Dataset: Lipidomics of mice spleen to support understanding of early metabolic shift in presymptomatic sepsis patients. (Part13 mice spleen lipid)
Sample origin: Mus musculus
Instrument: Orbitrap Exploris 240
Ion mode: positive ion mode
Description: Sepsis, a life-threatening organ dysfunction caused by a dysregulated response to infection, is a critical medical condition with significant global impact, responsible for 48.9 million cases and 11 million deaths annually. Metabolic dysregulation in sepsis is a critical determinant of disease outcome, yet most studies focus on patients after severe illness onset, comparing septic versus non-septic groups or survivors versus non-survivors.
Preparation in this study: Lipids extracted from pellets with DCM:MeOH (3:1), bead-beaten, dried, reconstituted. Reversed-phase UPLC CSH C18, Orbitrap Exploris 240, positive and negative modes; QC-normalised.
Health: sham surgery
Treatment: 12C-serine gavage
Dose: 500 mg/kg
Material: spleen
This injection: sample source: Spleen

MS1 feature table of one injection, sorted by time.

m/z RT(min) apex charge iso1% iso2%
652.146 6.58 8.5e5 - - -
727.234 6.58 2.3e5 - - -
716.229 6.59 8.7e5 1 73 61
376.396 6.59 5.2e5 - - -
684.203 6.59 2.2e5 - - -
792.576 6.60 1.8e6 1 52 -
871.570 6.60 6.7e5 1 45 -
815.542 6.60 3.0e5 - - -
845.118 6.60 2.1e5 - - -
775.548 6.61 9.1e5 1 46 -
912.197 6.62 1.2e6 - - -
339.289 6.62 4.9e5 1 26 -
741.560 6.62 3.3e5 - - -
776.521 6.62 2.2e5 - - -
742.562 6.64 2.4e6 1 36 -
798.527 6.64 1.5e6 1 46 16
738.507 6.64 1.2e6 1 52 -
914.196 6.64 8.4e5 1 55 33
812.545 6.64 7.5e5 1 49 -
797.530 6.64 4.9e5 - - -
772.550 6.64 4.0e5 - - -
968.260 6.64 3.3e5 - - -
836.544 6.64 3.2e5 - - -
569.541 6.64 2.3e5 - - -
730.538 6.65 2.3e6 1 46 14
722.511 6.65 6.8e5 1 54 -
746.513 6.65 5.3e5 - - -
786.530 6.65 3.7e5 - - -
752.521 6.65 3.3e5 - - -
897.586 6.65 3.0e5 - - -
502.293 6.65 2.9e5 - - -
780.511 6.65 2.5e5 - - -
718.577 6.65 2.4e5 - - -
956.238 6.65 2.1e5 - - -
706.538 6.66 1.1e6 1 47 13
740.559 6.66 5.1e5 - - -
659.491 6.66 4.3e5 2 108 -
768.549 6.66 4.3e5 - - -
690.543 6.66 2.2e5 - - -
778.537 6.66 2.1e5 - - -
842.590 6.67 5.4e5 1 63 31
785.580 6.67 2.4e5 - - -
858.601 6.68 1.1e6 1 57 -
714.506 6.68 6.0e5 - - -
331.248 6.68 4.0e5 - - -
769.554 6.68 3.4e5 - - -
214.918 6.68 2.9e5 - - -
747.516 6.68 2.8e5 - - -
338.342 6.68 2.3e5 - - -
766.531 6.69 9.2e5 1 35 -
718.537 6.69 8.2e5 1 54 -
824.544 6.69 5.9e5 1 54 -
798.567 6.69 5.4e5 - - -
391.778 6.69 3.7e5 2 48 -
753.525 6.69 2.6e5 - - -
627.534 6.69 2.1e5 - - -
762.507 6.70 2.2e6 1 44 -
716.559 6.70 1.7e6 1 46 -
904.591 6.70 1.5e6 1 59 16
780.554 6.70 9.6e5 1 42 -
730.031 6.70 4.8e5 - - -
371.241 6.70 4.8e5 - - -
909.547 6.70 4.0e5 - - -
748.527 6.70 3.2e5 1 67 -
770.531 6.70 2.4e5 - - -
986.216 6.70 2.1e5 1 95 -
696.497 6.71 8.6e5 1 40 -
731.035 6.71 5.7e5 - - -
814.539 6.71 5.2e5 - - -
722.548 6.72 1.8e6 2 102 -
1074.335 6.72 6.3e5 - - -
1000.269 6.72 4.3e5 1 75 84
887.565 6.72 4.0e5 - - -
715.556 6.72 3.5e5 - - -
1081.817 6.72 3.4e5 - - -
628.194 6.72 2.7e5 - - -
714.560 6.72 2.7e5 2 90 -
236.168 6.72 2.5e5 - - -
715.510 6.72 2.5e5 - - -
799.571 6.72 2.2e5 - - -
1406.144 6.73 1.5e6 1 85 32
203.086 6.73 6.0e5 - - -
855.514 6.74 3.2e5 - - -
772.230 6.74 2.9e5 - - -
848.515 6.74 2.5e5 - - -
258.098 6.74 2.1e5 - - -
928.591 6.75 1.4e6 1 57 20
787.527 6.75 8.0e5 1 55 -
813.534 6.75 2.8e5 - - -
741.528 6.77 1.5e6 1 35 13
864.229 6.77 3.8e5 - - -
685.565 6.77 3.2e5 - - -
911.565 6.77 2.3e5 - - -
842.530 6.77 2.3e5 - - -
836.199 6.78 1.1e6 1 79 65
802.492 6.78 4.9e5 1 56 -
870.480 6.78 3.4e5 1 55 -
860.451 6.78 2.5e5 - - -
642.230 6.79 3.3e5 - - -
793.545 6.79 2.5e5 - - -
640.232 6.80 6.6e5 - - -
641.232 6.80 4.8e5 - - -
774.546 6.80 3.4e5 - - -
520.224 6.80 2.1e5 - - -
865.230 6.81 3.0e5 1 78 -
774.047 6.81 2.1e5 - - -
844.526 6.82 9.1e5 1 51 26
740.522 6.83 1.4e6 - - -
790.576 6.83 5.2e5 1 50 -
890.524 6.83 3.8e5 1 55 -
779.231 6.83 2.5e5 - - -
896.539 6.83 2.0e5 - - -
943.229 6.85 2.6e5 1 56 -
910.218 6.87 3.4e5 1 82 -
954.244 6.87 2.2e5 1 76 92
913.197 6.88 1.0e6 - - -
770.570 6.88 1.0e6 1 43 14
940.227 6.88 5.8e5 1 86 75
772.528 6.89 1.7e6 1 59 20
968.259 6.89 4.9e5 1 83 66
728.520 6.90 1.3e6 1 45 -
744.494 6.90 2.4e5 1 50 -
790.492 6.91 2.0e5 1 58 -
760.200 6.96 3.5e5 1 78 58
680.480 6.98 3.7e5 1 53 -
986.216 7.01 3.9e5 1 80 69
812.544 7.01 3.8e5 1 49 -
760.628 7.02 2.3e5 1 41 -
737.641 7.03 3.4e5 - - -
854.569 7.04 3.3e5 1 62 20
746.512 7.04 2.1e5 1 40 -
688.218 7.05 4.0e5 - - -
790.538 7.05 2.8e5 1 50 -
896.473 7.06 2.6e5 1 55 21
880.508 7.06 2.5e5 1 48 -
858.526 7.07 1.0e6 1 50 20
874.492 7.07 6.5e5 1 52 14
729.590 7.10 9.4e5 1 53 11
686.219 7.10 7.8e5 1 68 -
526.483 7.13 4.9e5 1 31 -
758.277 7.15 2.3e5 - - -
599.572 7.16 2.7e5 - - -
548.464 7.16 2.2e5 - - -
766.574 7.17 7.4e5 1 61 -
816.506 7.17 4.9e5 1 45 -
800.322 7.18 1.1e6 1 81 56
668.179 7.18 7.2e5 - - -
765.192 7.18 3.5e5 1 75 51
771.272 7.18 3.3e5 - - -
355.070 7.18 3.2e5 - - -
745.331 7.18 3.2e5 - - -
609.327 7.18 3.0e5 1 63 -
625.299 7.18 2.7e5 - - -
429.089 7.18 2.6e5 - - -
359.029 7.18 2.3e5 - - -
884.495 7.18 2.2e5 - - -
514.395 7.18 2.1e5 - - -
667.176 7.19 9.7e5 - - -
786.311 7.19 7.9e5 1 80 63
785.286 7.19 4.3e5 - - -
1210.810 7.19 2.2e5 1 96 -
891.529 7.21 5.7e5 1 51 -
669.176 7.21 5.4e5 1 51 -
837.198 7.21 3.6e5 - - -
790.248 7.22 6.0e5 1 76 65
299.062 7.22 2.4e5 - - -
632.400 7.22 2.3e5 - - -
385.754 7.23 2.7e5 - - -
734.521 7.23 2.6e5 - - -
587.344 7.23 2.1e5 - - -
760.200 7.24 1.3e6 1 69 54
738.508 7.24 4.2e5 - - -
910.219 7.24 2.1e5 - - -
818.603 7.25 4.7e5 - - -
836.200 7.25 4.4e5 - - -
454.462 7.25 4.3e5 1 44 -
732.486 7.25 4.1e5 - - -
752.536 7.25 3.7e5 - - -
427.251 7.25 3.2e5 - - -
909.546 7.26 2.2e6 1 48 -
926.513 7.26 6.6e5 - - -
331.248 7.26 2.5e5 - - -
993.499 7.27 3.4e5 - - -
925.514 7.29 1.2e6 - - -
411.264 7.29 3.7e5 - - -
742.576 7.30 1.1e6 1 57 -
203.086 7.31 1.8e6 - - -
866.526 7.31 1.5e6 1 53 -
410.762 7.32 1.2e6 - - -
768.547 7.32 4.2e5 - - -
783.496 7.34 2.2e6 - - -
793.558 7.34 1.5e6 2 84 -
1218.829 7.34 8.8e5 2 81 -
1192.828 7.34 7.9e5 2 109 -
1184.334 7.34 7.7e5 2 140 -
841.623 7.34 5.9e5 1 76 -
805.507 7.34 5.1e5 - - -
227.453 7.34 4.0e5 - - -
801.545 7.35 1.4e6 2 79 -
872.538 7.35 1.2e6 - - -
855.660 7.35 7.2e5 - - -
941.545 7.35 6.6e5 - - -
763.529 7.35 6.4e5 - - -
729.589 7.35 5.9e5 - - -
812.536 7.35 5.1e5 - - -
227.449 7.35 4.4e5 - - -
783.648 7.36 1.8e6 - - -
805.050 7.36 1.1e6 - - -
771.514 7.36 5.8e5 - - -
202.083 7.36 4.0e5 - - -
786.504 7.37 1.1e6 1 53 -
794.562 7.37 9.8e5 - - -
836.035 7.37 6.6e5 - - -
411.263 7.37 6.0e5 - - -
823.528 7.37 5.3e5 - - -
1226.821 7.37 3.7e5 - - -
930.608 7.38 1.1e6 1 55 -
770.511 7.38 7.3e5 - - -
889.527 7.38 6.1e5 - - -
733.601 7.38 4.4e5 - - -
934.513 7.38 4.0e5 - - -
762.530 7.39 1.0e6 - - -
966.529 7.39 6.4e5 1 43 -
840.624 7.39 5.8e5 - - -
873.544 7.39 5.3e5 - - -
552.499 7.39 3.5e5 - - -
862.508 7.39 3.3e5 - - -
768.591 7.40 2.5e6 1 49 -
884.614 7.41 5.4e5 - - -
723.516 7.41 5.0e5 - - -
756.547 7.41 4.1e5 - - -
1009.528 7.41 3.0e5 - - -
368.425 7.41 2.8e5 - - -
570.458 7.41 2.7e5 - - -
856.581 7.42 3.3e5 - - -
628.194 7.42 2.5e5 - - -
274.274 7.43 2.2e5 - - -
722.513 7.44 1.0e6 - - -
797.584 7.44 2.3e5 - - -
652.449 7.46 3.6e5 - - -
631.497 7.47 3.6e5 1 50 -
659.528 7.48 1.2e6 1 56 -
540.535 7.48 9.4e5 1 41 -
586.439 7.48 7.6e5 1 43 -
680.481 7.48 6.1e5 1 54 -
788.232 7.49 2.9e5 - - -
607.391 7.49 2.1e5 - - -
297.082 7.50 2.1e5 - - -
817.193 7.53 2.1e6 1 83 80
816.263 7.53 2.0e6 1 71 -
766.562 7.53 1.7e6 1 50 -
873.160 7.53 1.3e6 1 79 79
858.185 7.53 1.2e6 1 78 42
577.519 7.53 7.3e5 1 44 -
819.263 7.53 7.0e5 - - -
754.574 7.53 6.4e5 1 72 -
879.245 7.53 4.9e5 - - -
878.245 7.53 3.9e5 - - -
881.675 7.53 2.7e5 - - -
836.198 7.54 2.0e6 1 67 60
857.184 7.54 1.3e6 - - -
558.486 7.54 6.6e5 1 53 -
774.544 7.54 6.0e5 - - -
866.642 7.54 3.1e5 1 86 90
752.559 7.54 3.0e5 - - -
960.525 7.54 2.6e5 - - -
863.564 7.54 2.4e5 - - -
609.593 7.54 2.3e5 - - -
703.214 7.54 2.2e5 - - -
913.199 7.54 2.2e5 - - -
964.547 7.54 2.1e5 - - -
686.219 7.55 1.4e6 1 59 45
536.504 7.55 1.3e6 1 42 -
892.539 7.55 6.5e5 - - -
727.572 7.55 5.1e5 1 53 -
864.229 7.55 5.0e5 1 77 101
821.184 7.55 4.4e5 - - -
881.595 7.55 4.3e5 - - -
892.260 7.55 2.6e5 - - -
574.460 7.55 2.4e5 - - -
818.607 7.56 1.5e6 1 43 -
518.493 7.56 9.0e5 1 39 -
850.494 7.56 5.6e5 1 80 -
736.584 7.56 2.8e5 - - -
283.175 7.56 2.5e5 - - -
228.105 7.56 2.5e5 - - -
846.540 7.57 1.9e6 1 50 -
834.528 7.57 1.0e6 1 38 -
810.552 7.57 3.4e5 - - -
554.175 7.57 2.4e5 - - -
808.684 7.59 1.0e6 - - -
880.590 7.59 8.6e5 - - -
738.529 7.59 6.7e5 1 57 -
806.063 7.59 3.8e5 - - -
722.554 7.60 2.4e6 1 51 14
775.549 7.60 2.6e5 - - -
789.545 7.61 4.7e5 - - -
222.112 7.61 3.5e5 - - -
202.149 7.61 3.1e5 - - -
526.431 7.61 2.6e5 - - -
682.564 7.62 5.8e5 - - -
770.563 7.62 5.4e5 - - -
423.770 7.62 5.3e5 - - -
802.549 7.62 3.9e5 - - -
1183.327 7.63 1.1e6 1 55 -
1207.837 7.63 4.6e5 - - -
1173.845 7.63 4.0e5 - - -
1481.121 7.63 3.9e5 - - -
720.553 7.64 1.8e6 1 47 -
842.522 7.64 1.6e6 1 59 -
769.556 7.64 1.3e6 2 80 -
781.055 7.64 1.2e6 - - -
398.762 7.64 1.0e6 - - -
917.544 7.64 8.4e5 1 62 -
672.153 7.64 7.8e5 - - -
817.622 7.64 6.3e5 - - -
812.040 7.64 5.6e5 - - -
856.584 7.64 3.2e5 - - -
1206.326 7.64 3.2e5 - - -
227.454 7.64 2.1e5 - - -
831.657 7.65 8.8e5 - - -
1156.322 7.65 4.7e5 2 137 -
227.450 7.65 3.0e5 - - -
818.278 7.66 1.9e6 - - -
203.086 7.66 1.2e6 - - -
848.545 7.66 1.0e6 1 54 -
777.540 7.66 1.0e6 2 132 -
1182.333 7.66 7.2e5 2 165 -
1148.336 7.66 6.9e5 2 110 -
914.530 7.66 6.5e5 - - -
1183.829 7.66 5.5e5 - - -
1207.331 7.66 4.8e5 - - -
975.498 7.66 3.4e5 - - -
669.155 7.67 2.1e6 1 63 49
224.128 7.67 1.0e6 - - -
803.249 7.67 3.3e5 - - -
860.541 7.67 3.0e5 - - -
797.162 7.68 1.3e6 1 65 64
783.187 7.68 7.6e5 - - -
910.511 7.68 6.9e5 - - -
942.527 7.68 6.0e5 - - -
816.621 7.68 5.9e5 - - -
865.530 7.68 5.0e5 - - -
811.541 7.68 3.8e5 - - -
746.258 7.68 3.7e5 - - -
826.542 7.68 2.5e5 - - -
781.188 7.69 1.0e6 - - -
782.188 7.69 8.5e5 - - -
781.591 7.69 4.4e5 - - -
399.264 7.69 3.8e5 - - -
833.293 7.69 3.7e5 - - -
832.296 7.69 3.4e5 - - -
819.282 7.71 1.5e6 - - -
820.277 7.71 1.2e6 1 59 27
552.499 7.71 6.9e5 1 48 -
574.480 7.71 3.7e5 1 33 -
554.174 7.71 2.4e5 - - -
484.384 7.71 2.1e5 - - -
790.247 7.72 2.9e5 - - -
690.508 7.73 1.2e6 1 51 11
852.247 7.75 3.2e5 - - -
625.588 7.76 2.2e5 - - -
884.618 7.76 2.2e5 1 60 -
710.511 7.79 3.0e5 1 46 -
724.529 7.80 3.0e5 1 55 44
688.217 7.82 3.5e5 1 58 -
742.283 7.84 3.6e5 1 65 -
728.266 7.86 1.5e6 1 68 47
717.590 7.86 1.1e6 1 42 14
686.220 7.86 7.3e5 1 57 -
880.261 7.86 6.1e5 1 82 83
593.159 7.86 3.0e5 - - -
908.294 7.87 6.1e5 1 82 -
810.525 7.87 3.5e5 1 58 -
968.258 7.87 2.4e5 - - -
941.228 7.87 2.4e5 - - -
911.293 7.87 2.3e5 - - -
814.614 7.87 2.2e5 - - -
873.161 7.87 2.0e5 1 81 -
820.585 7.88 9.2e5 1 53 -
940.545 7.88 2.6e5 1 58 -
895.277 7.88 2.6e5 1 68 -
826.490 7.88 2.1e5 1 51 -
852.230 7.89 1.2e6 1 74 68
913.197 7.89 4.9e5 1 59 38
868.539 7.89 4.5e5 1 36 -
912.198 7.89 4.4e5 - - -
894.276 7.89 2.6e5 - - -
236.168 7.89 2.2e5 - - -
762.504 7.90 1.6e6 1 53 -
856.583 7.90 1.3e6 1 55 17
822.541 7.90 1.3e6 1 47 21
816.551 7.90 9.6e5 1 52 16
1480.039 7.90 4.2e5 1 76 38
813.610 7.90 3.9e5 - - -
910.291 7.90 3.3e5 - - -
566.457 7.90 2.1e5 - - -
371.240 7.91 5.3e5 1 20 -
778.473 7.91 4.6e5 1 50 -
872.556 7.91 3.3e5 1 52 95
